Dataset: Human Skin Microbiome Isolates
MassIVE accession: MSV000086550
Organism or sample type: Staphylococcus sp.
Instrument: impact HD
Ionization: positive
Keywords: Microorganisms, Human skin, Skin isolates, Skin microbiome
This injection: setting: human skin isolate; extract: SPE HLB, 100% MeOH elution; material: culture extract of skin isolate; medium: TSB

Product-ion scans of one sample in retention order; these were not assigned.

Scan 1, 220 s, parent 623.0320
125.9618 4
269.9218 5
287.9332 5
289.9297 8
290.9146 5
291.9252 4
309.9396 4
311.9356 4
329.9478 5
331.9432 14
333.9392 4
351.9499 9
353.9460 5
373.9555 5
391.9673 4
393.9636 24
395.9599 4
413.9702 16
415.9660 15
455.9831 21
457.9786 7
475.9892 24
477.9850 39
540.0038 100
541.0073 10
558.0149 33
623.0326 82

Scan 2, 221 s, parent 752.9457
263.1233 35
264.1286 6
360.1823 100
361.1863 22
362.1891 4
638.3517 4
751.4376 6

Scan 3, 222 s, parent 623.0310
125.9627 4
269.9219 5
287.9342 5
289.9305 8
290.9134 4
291.9234 4
329.9467 5
331.9428 14
351.9505 9
352.9347 4
353.9459 4
373.9563 4
393.9633 22
395.9596 5
413.9709 15
415.9660 14
455.9827 21
457.9767 7
475.9895 23
477.9850 40
540.0036 100
541.0074 9
558.0148 32
623.0320 83

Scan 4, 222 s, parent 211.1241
70.0261 73
72.0067 8
86.0608 20
92.9870 11
98.0267 47
98.0614 4
104.9822 5
109.0427 5
110.0267 5
111.9958 12
112.9573 5
114.0606 39
125.0415 6
126.0488 7
127.0563 15
134.9972 5
135.0620 5
137.0435 9
138.0991 71
139.1032 5
148.9871 7
153.0389 12
154.0477 93
155.0504 7
155.1289 16
166.1006 8
183.1268 33
194.0973 9
195.0708 5
197.1068 7
211.1254 100

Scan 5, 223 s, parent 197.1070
70.0267 32
72.0424 17
92.9853 4
98.0260 40
98.9408 4
100.0418 7
111.9974 9
124.0830 37
124.9890 7
125.0873 5
130.9737 6
132.9290 3
135.0642 3
136.9897 5
137.0432 11
140.9961 4
141.1106 5
152.0816 3
153.0389 19
153.1117 5
154.0478 100
169.1086 25
180.0781 5
195.0912 6
197.1065 40

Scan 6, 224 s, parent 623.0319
125.9618 5
269.9224 5
287.9352 4
289.9296 7
290.9136 5
291.9246 5
311.9359 4
329.9469 4
331.9423 14
333.9389 4
349.9537 4
351.9512 10
352.9364 4
353.9460 5
373.9554 4
391.9677 4
393.9627 25
395.9585 4
413.9694 14
415.9658 15
455.9826 19
457.9787 7
475.9890 26
477.9849 39
478.9835 5
540.0040 100
541.0065 10
558.0151 34
623.0320 85

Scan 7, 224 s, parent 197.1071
70.0264 35
72.0424 22
92.9856 5
97.0080 5
98.0260 79
100.0427 11
109.0442 8
111.9969 7
116.9546 8
124.0822 57
124.9895 5
132.9281 6
141.1130 16
150.9438 6
152.0805 6
153.0391 24
154.0482 100
155.0110 6
155.0542 9
169.1100 30
180.0769 5
195.0906 9
197.1078 58

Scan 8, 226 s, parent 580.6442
70.0265 48
86.0606 63
118.0562 27
167.0573 21
169.1094 100
195.0551 25
197.1066 27
213.0672 18
231.1519 40
241.0662 15
263.1237 36
338.1246 17
424.2060 29
500.2823 24

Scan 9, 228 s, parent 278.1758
84.0446 6
91.0195 47
92.0232 4
103.0216 5
105.0374 57
106.0408 4
115.0234 16
117.0392 67
118.0425 6
128.0329 4
129.0407 24
141.0421 10
153.0435 4
154.0511 3
155.0598 39
156.0628 4
178.0547 32
179.0622 35
180.0661 4
190.0559 7
191.0637 100
192.0696 26
193.0790 16
203.0652 33
204.0721 33
205.0805 54
206.0845 8
207.0956 4
217.0813 12
218.0895 67
219.0932 10
231.0984 5
233.1144 72
234.1178 9
278.1754 33

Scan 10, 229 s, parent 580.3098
70.0262 34
86.0610 25
110.0392 31
118.0551 7
120.0503 17
129.0728 21
136.0487 10
143.0535 8
150.9814 9
155.0573 9
169.1096 53
171.0521 7
181.0744 10
183.1248 7
197.1077 20
209.0719 9
217.1143 9
226.1364 27
229.1014 7
229.1386 13
231.1528 13
263.1238 100
264.1271 18
266.1477 14
326.1608 8
338.1268 7
377.1848 11
395.1930 15
514.2645 9
526.2377 10

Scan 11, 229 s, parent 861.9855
70.0273 2
86.0249 3
86.0603 8
110.0403 2
120.0503 6
127.0564 2
136.0476 4
143.0893 3
155.0556 3
169.1093 5
171.0515 6
189.0641 3
197.1069 2
199.0858 2
207.0912 3
211.1255 3
229.1349 3
231.1533 5
263.1212 4
360.1779 3
409.2005 5
437.1953 5
438.2034 3
441.3002 4
473.2708 3
550.2886 5
741.9448 4
742.4532 3
812.4506 5
812.9611 4
858.4260 8
858.9307 12
859.4307 6
859.9277 3
860.4330 3
861.9827 100

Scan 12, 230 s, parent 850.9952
70.0271 17
86.0608 23
120.0503 9
155.0550 8
169.1103 63
170.1140 11
183.1273 31
189.0672 12
197.1069 16
211.1245 39
227.0850 8
231.1531 72
232.1539 9
324.2172 18
338.1231 47
339.1321 9
367.2220 8
409.2003 56
410.2072 12
437.1982 100
438.2006 25
441.3008 45
442.3040 15
508.2740 16
550.2845 40
551.2863 16
607.3072 23
608.3064 10
615.8700 9
630.8394 11
631.3374 9
679.3588 8
711.3993 10
730.9522 8
736.4122 11
792.9586 8

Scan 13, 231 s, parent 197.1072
70.0264 29
72.0422 15
73.0488 3
98.0263 52
98.9425 6
100.0418 9
110.0294 6
111.9959 4
124.0825 37
124.9915 4
127.0557 3
130.9758 4
132.9310 7
137.0438 6
141.1106 19
146.9496 4
148.9844 4
153.0406 21
154.0480 100
155.0547 7
169.1098 35
170.1179 4
180.0785 4
197.1075 40

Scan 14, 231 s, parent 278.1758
84.0447 8
91.0195 46
103.0215 6
105.0374 54
106.0415 3
115.0235 16
117.0392 66
118.0430 5
128.0330 3
129.0406 23
141.0423 9
153.0446 4
155.0599 37
156.0632 4
178.0547 30
179.0622 37
180.0662 4
190.0553 6
191.0637 100
192.0698 21
193.0786 14
203.0648 33
204.0723 34
205.0808 51
206.0841 8
207.0967 4
216.0732 4
217.0824 12
218.0893 65
219.0941 9
231.0979 5
233.1145 65
234.1177 8
278.1754 27

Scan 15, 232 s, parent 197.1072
68.0095 3
70.0262 43
72.0424 13
92.9845 5
98.0265 44
98.9416 5
116.9556 4
124.0821 38
124.9902 6
126.0155 4
130.9738 6
132.9308 6
136.9885 3
137.0412 8
141.1121 13
150.9432 3
152.0799 4
153.0396 10
154.0476 100
155.0507 7
169.0748 6
169.1087 33
180.0782 9
197.1065 37

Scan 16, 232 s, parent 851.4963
70.0266 18
72.0429 15
86.0599 37
120.0503 36
127.0558 15
136.0466 14
155.0569 15
169.1106 70
171.0497 15
183.1271 44
189.0660 31
211.1259 41
226.0972 16
227.0852 13
231.1524 66
232.1546 13
233.1496 14
235.0918 21
310.1964 13
324.2181 23
325.2241 12
338.1246 40
409.2018 54
410.2057 14
437.1985 100
438.2033 23
441.3000 42
442.3013 13
517.8077 16
522.2869 14
550.2853 48
607.3096 25
644.0088 42
683.4034 17
711.3929 17
730.9597 16

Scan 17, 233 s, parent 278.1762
79.0174 5
84.0440 9
91.0195 56
92.0220 4
103.0219 5
105.0370 63
106.0417 5
115.0232 17
117.0390 61
118.0427 7
129.0413 19
141.0420 10
153.0431 6
154.0524 4
155.0596 54
156.0636 6
165.0460 5
178.0550 27
179.0623 35
180.0666 6
190.0564 10
191.0632 100
192.0705 30
193.0788 19
202.0533 5
203.0659 38
204.0729 37
205.0804 52
206.0852 11
207.0953 5
217.0820 13
218.0897 71
219.0936 8
233.1147 66
234.1181 11
278.1761 36

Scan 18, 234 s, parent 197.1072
70.0267 45
72.0431 17
98.0267 55
98.9421 11
100.0434 8
109.0416 4
124.0822 58
124.9892 6
127.0567 6
132.9285 6
136.9911 4
137.0418 4
141.1108 17
152.0830 8
153.0423 20
154.0476 100
155.0507 10
169.1100 33
180.0775 4
195.0927 7
197.1073 37

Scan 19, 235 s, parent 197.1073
70.0263 42
72.0436 14
72.8975 5
98.0260 47
98.9424 5
100.0420 8
111.9952 7
121.0461 3
124.0824 51
124.9903 5
125.0417 4
126.0476 8
136.9899 4
137.0411 3
141.1111 10
150.9427 8
152.0798 4
153.0393 18
154.0473 100
155.0532 7
169.1094 27
180.0810 7
195.0927 4
197.1076 28

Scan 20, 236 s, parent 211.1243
70.0266 62
72.0068 7
81.0335 5
83.9802 4
86.0606 27
92.9863 8
98.0256 70
110.0271 5
111.9951 8
114.0604 34
121.0014 7
122.9919 5
125.0450 4
127.0572 5
130.9727 10
136.9838 4
137.0413 4
138.1003 78
139.1006 5
148.9876 9
153.0407 14
154.0475 100
155.0566 9
155.1291 23
166.0949 7
166.9953 5
169.1109 4
182.0564 4
183.1273 28
194.0963 6
197.1056 7
209.1109 8
211.1242 63

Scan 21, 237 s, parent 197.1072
70.0264 37
72.0420 10
91.0190 5
98.0257 52
98.9417 8
100.0441 5
106.9776 5
110.0286 4
112.0815 4
124.0823 56
126.0139 6
132.9303 5
134.9990 4
137.0415 4
141.1116 13
142.1145 4
150.9433 11
153.0393 12
154.0479 100
155.0520 4
169.1095 37
180.0762 5
197.1077 31

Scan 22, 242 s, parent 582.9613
70.0268 17
84.0436 12
102.0216 7
110.0394 22
115.0548 12
120.0498 28
129.0734 20
130.9722 14
136.0480 17
143.0907 7
150.9823 12
155.0591 7
166.0596 8
169.0758 7
169.1105 21
170.1116 11
171.0502 8
197.1068 14
209.0684 8
217.1115 12
226.1353 28
227.0845 7
233.0771 7
233.1145 7
247.1269 9
263.1238 100
264.1285 20
266.1436 16
294.1448 7
320.1501 12
326.1617 19
389.2063 7
395.1942 16
499.2573 12
558.0153 18
579.7939 9

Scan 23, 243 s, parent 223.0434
73.0082 6
112.9607 3
118.9703 3
130.9718 9
132.9856 5
136.9811 3
148.9867 5
150.9964 5
169.0109 11
170.9893 3
190.9803 55
191.9800 5
192.9740 6
194.9751 4
196.9541 5
207.0126 65
208.0126 10
208.9916 100
209.9912 15
210.9885 7

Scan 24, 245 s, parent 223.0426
73.0085 9
98.9426 4
118.9733 3
130.9728 8
132.9834 3
148.9871 7
150.9990 13
169.0106 10
170.9890 4
189.0015 5
190.9791 62
191.9804 6
192.9741 6
196.9537 3
207.0122 63
208.0123 3
208.9917 100
209.9928 13
210.9900 6

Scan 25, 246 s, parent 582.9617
70.0274 22
84.0445 15
86.0592 7
110.0392 22
120.0501 11
129.0736 41
130.9729 11
136.0464 16
166.0597 10
169.1093 25
171.0537 8
186.0999 8
197.1069 22
199.0861 8
209.0725 8
217.1146 15
226.1355 30
229.0972 6
249.1349 7
254.1289 7
256.1485 10
257.1120 9
263.1245 100
264.1269 16
266.1480 18
284.1144 7
326.1595 11
347.6678 7
371.6820 12
377.1771 8
389.2160 7
395.1978 8
489.2330 12
526.2417 17
558.0118 14
581.3016 9

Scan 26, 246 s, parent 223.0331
95.0506 12
97.0310 12
98.9413 9
112.9576 10
130.9720 47
132.9865 10
135.0189 12
148.9845 20
149.0684 10
169.0106 23
177.0686 16
190.9799 37
195.0820 33
207.0124 53
208.9921 100
210.1060 20

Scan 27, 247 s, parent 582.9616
70.0262 25
84.0077 8
84.0436 7
86.0607 10
102.0223 9
110.0404 25
115.0549 7
120.0530 6
127.0572 7
129.0739 26
136.0476 26
143.0543 11
150.9814 7
155.0576 11
166.0620 14
169.0700 8
169.1101 28
171.0504 10
181.0741 14
197.1039 12
209.0724 11
226.1365 25
240.1173 7
245.1111 8
263.1231 100
264.1281 21
266.1445 16
274.1377 8
326.1590 18
342.1665 12
371.6816 8
377.1864 7
378.1874 7
526.2446 13
558.0084 15
559.0003 9

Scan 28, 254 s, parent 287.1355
68.9934 5
113.0286 100
114.0311 11
130.9729 13
148.9852 4

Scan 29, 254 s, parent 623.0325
269.9210 5
287.9341 6
289.9293 8
290.9135 4
291.9249 5
311.9355 4
329.9472 5
331.9427 15
333.9390 4
351.9511 9
353.9476 4
373.9555 4
393.9632 24
395.9575 4
413.9699 15
415.9665 15
455.9817 22
457.9773 7
475.9900 25
477.9840 38
540.0039 100
541.0062 9
558.0150 31
623.0319 84

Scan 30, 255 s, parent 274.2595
70.0265 6
88.0401 9
91.0220 3
102.0567 11
106.0556 3
117.0380 7
148.9857 4
178.9669 3
218.0876 6
230.2281 8
256.2484 34
257.2478 3
274.2604 100
